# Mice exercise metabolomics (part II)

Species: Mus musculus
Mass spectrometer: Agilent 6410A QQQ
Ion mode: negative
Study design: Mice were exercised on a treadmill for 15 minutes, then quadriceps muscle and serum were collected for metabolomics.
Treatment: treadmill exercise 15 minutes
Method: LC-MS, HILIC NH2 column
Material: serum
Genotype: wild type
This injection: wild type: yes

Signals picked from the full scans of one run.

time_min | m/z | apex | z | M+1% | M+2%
2.83 | 803.601 | 6.2e3 | 1 | 59 | -
2.83 | 489.279 | 4.2e3 | 1 | 33 | -
2.85 | 777.586 | 1.2e4 | 1 | 55 | -
2.85 | 825.604 | 1.0e4 | 1 | 62 | 34
2.85 | 751.579 | 7.9e3 | 1 | 44 | -
2.85 | 805.615 | 7.8e3 | 1 | 59 | 50
2.85 | 815.578 | 4.7e3 | - | - | -
2.85 | 799.580 | 4.5e3 | 1 | 62 | 79
2.87 | 779.602 | 1.2e4 | 1 | 48 | 26
2.87 | 819.558 | 6.6e3 | 1 | 62 | -
2.87 | 793.578 | 6.4e3 | - | - | -
2.92 | 464.315 | 5.1e3 | 1 | 32 | -
2.93 | 783.561 | 6.6e3 | 1 | 59 | 43
2.95 | 462.299 | 6.8e3 | 1 | 31 | -
2.97 | 480.310 | 2.9e4 | 1 | 24 | -
2.97 | 253.093 | 9.3e3 | 1 | 12 | -
2.98 | 524.278 | 5.9e4 | 1 | 31 | 14
2.98 | 473.282 | 6.1e3 | 1 | 32 | -
2.98 | 821.558 | 5.5e3 | 1 | 56 | -
3.00 | 436.283 | 9.7e3 | 1 | 33 | 7
3.00 | 193.071 | 8.6e3 | - | - | -
3.00 | 888.624 | 8.3e3 | 1 | 62 | -
3.00 | 478.294 | 7.9e3 | 1 | 25 | -
3.00 | 890.636 | 7.0e3 | 1 | 53 | 29
3.02 | 500.278 | 5.5e3 | 1 | 29 | 19
3.03 | 421.227 | 1.7e5 | 1 | 21 | 7
3.03 | 795.538 | 5.3e3 | 1 | 50 | -
3.03 | 465.307 | 4.6e3 | 1 | 43 | 18
3.05 | 775.549 | 1.5e4 | 1 | 49 | -
3.05 | 476.279 | 4.2e3 | 1 | 30 | -
3.07 | 773.535 | 2.9e4 | - | - | -
3.07 | 452.278 | 1.6e4 | 1 | 23 | 5
3.07 | 771.519 | 1.0e4 | - | - | -
3.08 | 769.509 | 5.7e3 | 1 | 47 | -
3.08 | 761.542 | 4.3e3 | - | - | -
3.10 | 747.519 | 2.3e5 | 1 | 42 | 14
3.12 | 745.503 | 3.3e4 | - | - | -
3.12 | 805.480 | 5.1e3 | - | - | -
3.13 | 721.502 | 2.0e4 | 1 | 43 | 15
3.13 | 207.070 | 1.3e4 | - | - | -
3.15 | 719.487 | 9.3e3 | 1 | 46 | -
3.15 | 243.063 | 5.1e3 | 1 | 15 | -
3.17 | 293.179 | 1.1e4 | 1 | 17 | -
3.23 | 279.039 | 1.1e4 | 1 | 13 | 33
3.25 | 339.200 | 2.4e4 | 1 | 21 | 9
3.25 | 248.973 | 6.7e3 | - | - | -
3.27 | 367.358 | 4.2e3 | 1 | 31 | -
3.30 | 265.148 | 2.2e4 | 1 | 16 | 7
3.33 | 325.184 | 1.6e5 | 1 | 19 | 6
3.38 | 183.012 | 5.3e3 | - | - | -
3.40 | 390.267 | 4.2e3 | 1 | 27 | -
3.42 | 367.105 | 4.1e3 | - | - | -
3.43 | 311.169 | 1.7e5 | 1 | 20 | 7
3.43 | 175.044 | 1.4e4 | - | - | -
3.45 | 215.033 | 6.9e4 | 1 | 8 | 36
3.45 | 239.068 | 5.8e3 | - | - | -
3.48 | 337.311 | 6.4e3 | 1 | 26 | -
3.52 | 297.153 | 6.0e4 | 1 | 17 | 7
3.53 | 311.294 | 8.3e3 | 1 | 19 | -
3.55 | 499.364 | 7.2e3 | 1 | 31 | 9
3.60 | 355.266 | 4.2e3 | 1 | 34 | -
3.62 | 309.280 | 2.0e4 | 1 | 19 | -
3.65 | 331.263 | 1.7e4 | 1 | 23 | -
3.67 | 909.551 | 1.8e5 | 1 | 54 | -
3.67 | 911.564 | 9.9e4 | 1 | 44 | 19
3.68 | 363.210 | 1.3e4 | 1 | 24 | -
3.70 | 327.233 | 3.1e5 | 1 | 23 | -
3.70 | 329.248 | 8.2e4 | 1 | 23 | -
3.70 | 365.216 | 5.8e3 | 1 | 25 | -
3.72 | 307.264 | 1.2e4 | 1 | 26 | -
3.73 | 885.552 | 8.5e5 | 1 | 51 | 25
3.75 | 283.265 | 3.2e5 | 1 | 19 | 2
3.75 | 907.534 | 8.7e3 | 1 | 58 | -
3.77 | 89.026 | 7.2e3 | - | - | -
3.77 | 943.508 | 5.1e3 | 1 | 56 | -
3.80 | 883.535 | 5.3e4 | 1 | 48 | -
3.80 | 305.248 | 3.3e4 | 1 | 20 | -
3.80 | 871.537 | 4.3e3 | 1 | 53 | -
3.82 | 303.234 | 2.0e5 | 1 | 20 | -
3.82 | 881.519 | 2.3e4 | 1 | 57 | -
3.82 | 181.072 | 4.5e3 | 1 | 19 | -
3.82 | 339.208 | 4.4e3 | 1 | 30 | 38
3.85 | 281.250 | 5.9e5 | 1 | 19 | -
3.85 | 269.249 | 1.6e4 | 1 | 21 | -
3.87 | 301.218 | 3.6e4 | 1 | 23 | -
3.87 | 857.519 | 3.6e4 | 1 | 51 | -
3.87 | 861.550 | 3.3e4 | 1 | 51 | -
3.87 | 119.036 | 6.0e3 | 1 | 11 | 53
3.88 | 859.532 | 1.8e4 | 1 | 43 | -
3.92 | 279.234 | 3.2e5 | 1 | 19 | -
3.92 | 835.534 | 3.4e4 | 1 | 47 | -
3.92 | 833.519 | 1.9e4 | 1 | 50 | -
3.92 | 837.549 | 1.7e4 | 1 | 43 | 14
3.92 | 267.234 | 8.3e3 | 1 | 24 | -
3.92 | 131.090 | 5.2e3 | 1 | 14 | -
3.97 | 255.234 | 8.6e5 | 1 | 17 | 2
3.97 | 351.221 | 4.9e3 | 1 | 31 | 17
3.97 | 807.504 | 4.5e3 | 1 | 48 | -
4.00 | 277.218 | 1.9e4 | 1 | 22 | -
4.00 | 809.519 | 7.0e3 | 1 | 46 | 13
